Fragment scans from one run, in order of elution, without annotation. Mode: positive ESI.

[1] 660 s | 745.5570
strong (>30%): 745.5645 633.4364
medium (5-30%): 634.4578 522.3215 635.4525
weak (<5%): 717.3647 409.1872 149.0577 520.3439 335.2212 743.5532 196.0665 459.3057 521.3189 443.0573 503.3371 337.1344 255.0599 634.3187 363.1925 559.3427 741.6251

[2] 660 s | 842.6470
strong (>30%): 842.6496
medium (5-30%): 565.2406 840.6245 503.2433 734.5063 417.2979 789.2186
weak (<5%): 297.1254 730.4908 389.2513 730.5582 618.3851 564.2192 343.1689 566.2464 331.1658 565.0712 659.8734 601.5190 290.0737 565.1434 566.2976

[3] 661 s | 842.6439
strong (>30%): 842.6502
medium (5-30%): 565.2379 840.6268 503.2507 521.3041 730.5153 731.5203 325.3202
weak (<5%): 728.4661 215.0398 504.2519 717.6316 840.4921 477.3155 213.0093 707.4768 771.5850 639.4987 478.3366 342.2433 565.2953 156.9893

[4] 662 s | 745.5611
strong (>30%): 745.5571 633.4332
medium (5-30%): 634.4375 521.3076 635.4382
weak (<5%): 633.5005 522.3192 338.1752 725.4722 503.2605 743.5673 228.0818 410.1808 490.4445 250.1164 258.1303 285.0483 391.1710 409.1751 533.3299 679.4830 195.0019

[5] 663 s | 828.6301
strong (>30%): 391.2800 828.6273
medium (5-30%): 222.1555 392.2834 575.4124 194.1257 170.1782 280.1657 539.0132 350.2544 323.1358 180.1139 290.2476 221.0674 279.1441 200.1017 378.2667 745.6044 378.2963 463.0265 590.4578 549.2454

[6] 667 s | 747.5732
strong (>30%): 747.5692
medium (5-30%): 635.4443 745.5524 636.4556 523.3259
weak (<5%): 524.3191 633.4300 634.4286 521.3091 411.1866 505.3103 637.4189 635.5956 681.3849 115.9656 642.0278 744.1559 744.8267 703.0350 195.0006 274.9752 687.5491

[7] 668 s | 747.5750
strong (>30%): 747.5748
medium (5-30%): 635.4512 745.5615 636.4515
weak (<5%): 523.3300 633.4255 744.6512 524.3380 634.4371 522.3116 117.9621 744.5186 637.4630 521.3109 682.2917 637.5204 230.1426 165.0504 411.1983 613.2566 334.1924 681.2864

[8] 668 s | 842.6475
strong (>30%): 842.6473
medium (5-30%): 840.6392 477.3192 730.5104 394.9878 371.2656 618.4050 359.0275 159.0802 380.1411 97.0964 320.9707
weak (<5%): 434.2252 789.3592 468.9802 707.1633 203.1799 730.5801 619.3432 422.6721 616.3795 478.3200

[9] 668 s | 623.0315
strong (>30%): 623.0318 540.0053 558.0240 477.9986
medium (5-30%): 393.9646 475.9969 373.9688 269.9445 455.9843 331.9489 245.9387 289.9461 541.0099 413.9764 621.4106 395.9842 310.9233 287.9460 272.9355 575.3876 559.0244 620.3954

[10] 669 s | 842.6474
strong (>30%): 842.6402
medium (5-30%): 840.6196 728.5032 618.4055 730.5305 248.1713 764.2141 233.0009 665.5831 731.4487 538.9338 567.3113 741.6004 754.5552 731.5145
weak (<5%): 729.5262 466.3351 578.9842 481.9755 395.1691 840.4604 511.2298

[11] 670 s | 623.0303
strong (>30%): 540.0026 623.0331 558.0120 455.9881 413.9718
medium (5-30%): 393.9788 477.9927 351.9618 248.9136 415.9722 353.9468 602.0177 541.0110 395.9626 395.7997 309.9493 311.9498 416.9756 602.0444 274.9294 475.9419 214.9337

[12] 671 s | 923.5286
strong (>30%): 645.2286 923.5256 646.2371
medium (5-30%): 569.2153 601.2436 647.2346 551.2042 554.2435 115.9680 595.1838 486.3406 641.2618 575.4208 627.2169 628.2340 919.5569 553.2577 555.2674 577.5231 596.1893 567.1982 920.5800

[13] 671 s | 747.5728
strong (>30%): 747.5702
medium (5-30%): 745.5615 635.4502 633.4324
weak (<5%): 634.4384 523.3285 522.3178 637.4587 521.3172 635.7487 636.4514 625.0515 299.2062 670.9307 636.5395 744.9410 241.0706 524.3232 218.9140 191.0277 633.3393 217.0988

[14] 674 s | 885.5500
strong (>30%): 885.5507
weak (<5%): 826.5203 715.0364 599.3363 151.0721 829.2824 427.3553 593.2764 221.0840 375.2432 632.5128 575.2611 531.0107 731.4311 375.0250 559.2565 347.0232 491.3987 454.3289 883.0087 603.2607 206.9983

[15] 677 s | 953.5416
strong (>30%): 953.5391 675.2479 676.2458
medium (5-30%): 643.1862 588.2511 712.9795 572.2590 615.2319 644.2141 677.2664 676.3968 828.9904 951.5963 129.9822 517.2259 583.1639 579.1468 589.2284 887.6584 674.9341 587.2277 585.1930

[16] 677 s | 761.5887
strong (>30%): 761.5978
medium (5-30%): 701.5675 759.5566 145.1067 759.5941 305.1642 702.5575 757.5042 587.4515 203.0334 697.3328 349.2337 295.1233 692.1348 443.2466 433.0312 491.0277 648.5414 590.4346 739.0416 548.4001 584.8216

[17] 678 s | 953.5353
strong (>30%): 953.5394 675.2401 676.2433 643.2156 588.2327 587.2399
medium (5-30%): 615.2184 571.2389 647.2360 675.1682 376.0937 572.2844 644.2330 363.9989 584.1962 677.2267 337.1529 749.2602 516.1981 951.9865 674.2147 885.6246

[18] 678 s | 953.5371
strong (>30%): 675.2420 953.5355 588.2228 587.2283
medium (5-30%): 677.2512 676.2327 643.2070 644.2261 572.2300 571.2816 616.2216 613.2421 350.9969 725.8275 658.2418 590.2386 516.2047 646.1956 493.1020 602.5262 589.2443 643.1429

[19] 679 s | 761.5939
strong (>30%): 761.5943
medium (5-30%): 759.5698 590.4449 647.4321 289.1670 375.3152 759.6203 163.0766 280.1933 497.2837 723.0648 205.0452 649.4541 117.9537 393.3183 690.6027 293.2343 593.7513 727.4926 504.3544 529.2604 587.4252

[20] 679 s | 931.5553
strong (>30%): 653.2549 565.2421 566.2512 654.2682
medium (5-30%): 567.2445 621.2274 652.2381 594.2578 899.5451 594.2313 622.2227 450.3232 306.8951 568.2541 548.2147 513.3649 561.2321 221.2294 95.0823 517.2329 503.3173 592.1650

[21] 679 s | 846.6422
strong (>30%): 846.6389
medium (5-30%): 632.5743 433.1826 734.5059 733.4918 364.1161 378.2376 601.5399 361.2252 842.6667 321.2061 741.1707 735.2095 763.9333 802.6426 543.0460
weak (<5%): 184.0485 736.5190 565.2494 716.5011 158.9629 479.3892

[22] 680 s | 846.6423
strong (>30%): 846.6379
medium (5-30%): 734.5087 844.0503 827.0560 563.2819 492.3217 844.6041 672.4637 779.9857
weak (<5%): 605.4526 622.3887 576.2395 539.9839 650.0336 183.0593 604.4548 738.4922 843.4918 843.5446 282.1002 386.1353 391.1983

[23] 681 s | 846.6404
strong (>30%): 846.6439
medium (5-30%): 449.3182 734.5305 611.5248 373.2118 521.3183 765.0031 844.6054 434.2341 305.1730 784.6249 842.6211 843.5380
weak (<5%): 675.1900 391.2000 565.2464 778.9285 239.0425 605.3864 498.1873 777.5870 714.4777

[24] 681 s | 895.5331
strong (>30%): 541.2192 542.2228
medium (5-30%): 617.2274 539.2575 618.2288 543.2115 895.5253 689.5401 341.2408 455.2131 543.2556 811.3842 345.1462 859.0317 893.3413 586.2137 617.3837 337.2271 891.6553 433.2262 544.3741
weak (<5%): 540.2317

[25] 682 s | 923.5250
strong (>30%): 645.2318 923.5286
medium (5-30%): 646.2286 554.2483 595.1940 647.2269 837.3254 641.2737 602.2413 803.9659 919.5592 802.5692 921.5706 224.0627 598.1883 569.2250 786.0275 552.2123 596.2010 601.2450 920.4473 453.0076

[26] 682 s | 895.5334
strong (>30%): 541.2266 617.2402 542.2252
medium (5-30%): 893.6189 557.2852 850.9347 892.6164 757.5117 103.0508 374.1544 540.1755 770.4830 832.9890 530.1873 893.7435 675.2820 892.7186 485.2841 290.0788 762.2690 130.9674 542.2729

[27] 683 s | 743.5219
strong (>30%): 743.5226
medium (5-30%): 147.1174 186.0167 203.1759 158.9844 115.9619 614.4875 420.9994 542.4217 209.0748 414.2552 741.3506 609.2653 681.6186 699.3426 628.9835 277.1321 635.0673 739.5906 242.1360 715.1938 740.3380

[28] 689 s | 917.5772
strong (>30%): 639.2898 640.2818 917.5859 638.2814
medium (5-30%): 579.2540 517.2541 580.2825 493.2237 566.2611 494.2439 611.3151 593.0040 548.5006 658.4256 562.8970 579.3736 889.5975 121.1056 612.3174 890.5746 637.2540 359.1027

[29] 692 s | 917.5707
strong (>30%): 639.2818 917.5762 638.2672
medium (5-30%): 815.0284 640.2663 641.2964 151.1548 214.9855 226.9557 894.2864 565.2495 547.2195 845.5532 363.1522 770.3183 160.0813 611.2864 639.4407 176.0592 492.2430 639.5091 216.9265

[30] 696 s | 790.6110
strong (>30%): 722.6320 723.6392
medium (5-30%): 724.6331 420.2702 788.0068 135.9727 788.8652 232.9535 184.8900 757.4960 787.6154 786.5754 173.1492 515.1757 788.6116 372.2484 230.9960 421.2726 343.1457 164.0289 401.8896 581.3012

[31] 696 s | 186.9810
strong (>30%): 116.9740 118.9668
medium (5-30%): 128.9614 126.9612 120.0850 140.9962 100.9725 119.9633

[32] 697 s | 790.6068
strong (>30%): 722.6245 723.6263 420.2648
medium (5-30%): 722.5616 724.6292 340.2793 124.9390 186.9619 302.2177 281.0638 788.5275 788.6525 422.2148 788.2262 743.5334 722.7454 724.8615 786.5071 749.0306 301.2188 238.9538 256.2128

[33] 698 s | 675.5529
strong (>30%): 675.5544 673.5380 673.4725
medium (5-30%): 640.4028 152.0927 126.0703 623.4377 522.9551 135.9772 348.1284 457.0835 605.5171 399.2240 588.5254 345.9966 228.9595 563.1969 644.5770 560.2056 563.4370 368.1826 555.5448

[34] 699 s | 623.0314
strong (>30%): 540.0067 623.0298 558.0174 413.9797 477.9859
medium (5-30%): 289.9450 541.0129 246.9256 333.9508 204.9730 475.9882 331.9500 415.9714 201.9682 373.9601 124.9806 135.9727 574.3324 131.9574 352.0000 391.9679 290.9265

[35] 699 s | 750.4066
strong (>30%): 709.3807 710.3823 711.3771
medium (5-30%): 712.3728 615.4956 121.0663 380.9775 491.3070 710.4572 459.3305 709.4729 748.6401
weak (<5%): 256.1228 563.1833 713.3976 746.6124 590.2446 693.3582 594.4969 681.2780 703.5806 686.5532

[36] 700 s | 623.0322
strong (>30%): 623.0346 540.0048 477.9948
medium (5-30%): 332.9336 558.0178 541.0009 393.9720 351.9536 602.0280 603.0196 349.9574 325.0039 395.9640 460.2410 364.3554 329.1859 475.9876 621.5209 393.9257 331.9525 413.9715 476.9681

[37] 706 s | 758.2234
strong (>30%): 299.0612 281.0473 359.0304 300.0600 415.0383 429.0807 355.0699 342.0274
medium (5-30%): 149.0453 341.0129 756.5032 225.0464 344.9833 400.9814 226.0424 151.0430 239.0919 326.9648 343.0210 226.9472 283.0517 383.9719

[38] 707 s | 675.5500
strong (>30%): 675.5487 563.4218
medium (5-30%): 540.4153 158.9594 268.9978 539.9974 614.2572 177.0124 673.5490 575.4365 628.1144 567.2307 421.2546 451.2985 606.3787 607.2562 564.9415 302.2188 672.6635
weak (<5%): 397.3746

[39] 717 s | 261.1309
strong (>30%): 261.1316
medium (5-30%): 184.0988 192.8687 158.0707 186.0512 190.9712 215.8895 215.1203 175.1189 204.1600

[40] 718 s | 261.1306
strong (>30%): 261.1284
medium (5-30%): 217.1071 136.0899 233.8963 259.1298 202.1203 185.0492 245.1424

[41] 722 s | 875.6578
strong (>30%): 875.6559
medium (5-30%): 764.5342 186.9725 233.0639 766.4567 873.6414 873.0552 872.5876 597.2819 746.9962 197.0804 593.2724 736.9598 520.3493 873.5165 697.9702 739.9886 475.3018 669.0018 629.4577 871.7540 467.1027

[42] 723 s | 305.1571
strong (>30%): 305.1555
medium (5-30%): 233.1913 303.3031 233.1535 213.1066 253.0263 303.1393

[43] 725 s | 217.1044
strong (>30%): 217.1037
medium (5-30%): 116.9551 174.1040 188.0853 142.0773 214.0928 116.9732 199.1240 200.1202 215.1351
weak (<5%): 153.9304 176.0894

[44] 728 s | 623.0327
strong (>30%): 623.0334 540.0077 558.0200 477.9916
medium (5-30%): 393.9742 541.0084 351.9572 475.9855 455.9860 331.9594 125.9909 413.9671 168.0024 416.9638 415.9716 311.9510 352.9550 557.9587 269.9339 540.9605 371.9691 191.9541

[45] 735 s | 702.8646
strong (>30%): 226.9512 158.9625
medium (5-30%): 362.9283 227.9529 294.9408 228.9563 430.9152 295.9423 532.8193 700.3260
weak (<5%): 216.9281 427.7841 498.8858 194.9952 528.7675 310.8347 362.8459 612.9493 575.5336 634.7929 297.9513 338.2702

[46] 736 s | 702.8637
strong (>30%): 226.9525 158.9651 362.9239
medium (5-30%): 95.0765 149.1297 184.8914 253.8691 133.0893 442.8200 296.8714 561.4799 486.7866 227.9364 575.5029 179.1413 684.4244 289.1642 140.0680 588.9076 494.9602 279.0346 369.1972

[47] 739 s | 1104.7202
strong (>30%): 682.6314 683.6379
medium (5-30%): 684.6324 282.2809 207.0263 265.2759 648.6512 109.1032 221.2405 504.2750 731.8270 445.0644 96.8990 200.9628 278.9364 439.8999 682.5536 576.2066 976.6321 199.0332 853.5024 265.2532

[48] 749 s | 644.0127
strong (>30%): 644.0116
medium (5-30%): 602.0223 300.9796 155.8923 250.9201 344.7185 230.8924 290.0658 140.9164 388.3696 562.6885 579.7297 246.8552 567.8975 480.2168 224.8628 601.9191 307.0787 540.7169 188.9163 492.7936 273.7856

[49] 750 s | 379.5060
strong (>30%): 115.9595 113.9643
medium (5-30%): 316.9762 374.9583 241.8961 333.9279 313.9525 298.9696 289.9452 295.0576 186.8642 355.9555 229.9203 312.9444 137.9608 204.8901 292.9206 280.8257 294.7845 149.9415 290.8975 317.9842

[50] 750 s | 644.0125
strong (>30%): 644.0108
medium (5-30%): 214.9195 246.8617 602.0289 240.9127 407.4298 250.9422 230.8851 266.9153 290.9351 363.7971 244.8747 404.7911 173.9913 390.9711 590.8248 533.6499 228.9340 266.8824 505.2086 490.8188 542.1102

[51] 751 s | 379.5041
strong (>30%): 115.9595
medium (5-30%): 373.9530 174.9025 298.9758 118.9733 311.9400 131.9750 133.9690 204.8849 307.9723 131.9545 146.9451 329.9492 247.9175 353.9586 233.8947 192.8762 212.9987 227.9256 209.1180 248.8381 260.1556

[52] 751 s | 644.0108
strong (>30%): 644.0084
medium (5-30%): 232.9231 214.9164 248.9084 362.2326 320.8315 602.0271 367.2664 218.9102 242.9108 381.7317 538.6916 198.9423 287.8838 376.7634 481.6566 622.0453 376.8193 318.7992 624.7455 249.1311 220.8752

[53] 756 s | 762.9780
strong (>30%): 677.9652 721.9529 602.0245 695.9750
medium (5-30%): 722.9599 678.9600 739.9614 415.9806 564.0233 540.0173 518.0110 657.9677 501.9967 696.9749 250.9468 723.9539 694.9882 655.9490 248.8983 444.0103 705.9571 739.9121

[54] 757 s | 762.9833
strong (>30%): 677.9595 721.9528 602.0172 678.9705
medium (5-30%): 695.9719 739.9579 722.9493 540.0128 675.9785 740.9636 622.0309 721.8434 137.1303 520.0054 723.9726 702.9497 477.9976 155.0344 719.9614 129.9953 696.9775 210.9189

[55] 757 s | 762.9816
strong (>30%): 677.9661 721.9630 695.9745
medium (5-30%): 602.0236 739.9619 678.9643 540.0034 696.9692 676.9730 722.9528 603.0217 571.9274 477.9915 719.9570 519.9999 502.0106 679.9825 564.0350 518.0041 353.9738 439.9874 622.0156

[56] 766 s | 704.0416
strong (>30%): 644.0106 645.0148
medium (5-30%): 622.0143 602.0238 231.0296 642.7269 511.4596 619.5680 591.6667 623.0465 685.9702 665.9351 344.9111 320.8263 603.6684 368.0117 597.0201 317.9953 431.9871 659.9725 360.8525 666.5936

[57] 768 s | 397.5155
strong (>30%): 115.9591 133.9703
medium (5-30%): 113.9620 287.9624 295.9786 393.9736 395.9610 277.9693 318.9722 298.9769 347.9885 186.9604 116.9659 317.9784 269.9972 331.9522 247.9319 249.9776 305.7896 311.9404 274.9277 306.9706

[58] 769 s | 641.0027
strong (>30%): 602.0247
medium (5-30%): 393.9814 506.8380 360.7625 190.8761 333.7999 528.6791 495.8412 562.0046 640.9932 602.8510 519.0253 513.7376 637.9760 395.9647 542.6611 622.0404 619.9686 230.8982 537.0729 630.9918 382.8072

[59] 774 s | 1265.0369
strong (>30%): 644.0134
medium (5-30%): 645.0101 622.0147 643.8781 1110.1731 1104.4520 616.6569
weak (<5%): 710.6702 1092.2505 306.8978 882.7087 697.9940 646.0527 248.0757 438.7102 646.0132 498.7387 558.6418 644.3306 711.9254 912.6322 623.0187

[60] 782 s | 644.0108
strong (>30%): 644.0032 602.0229
medium (5-30%): 435.9906 518.0016 508.7547 540.0233 424.6687 393.9580 296.2846 247.9346 332.9279 336.9408 480.9907 550.0461 240.7950 542.0092 566.0280 639.9769 250.9342 274.9348 599.9428 629.9722

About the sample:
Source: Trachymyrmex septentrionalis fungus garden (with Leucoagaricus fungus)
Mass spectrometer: maXis
Run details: setting: Florida (colony collection site); health: healthy; material: fungus garden; latitude and longitude as deposited: 30.34 N, 84.25 W; extract: dichloromethane-methanol 2:1; method: UPLC C18 reversed phase, maXis Q-TOF, ESI positive
Project: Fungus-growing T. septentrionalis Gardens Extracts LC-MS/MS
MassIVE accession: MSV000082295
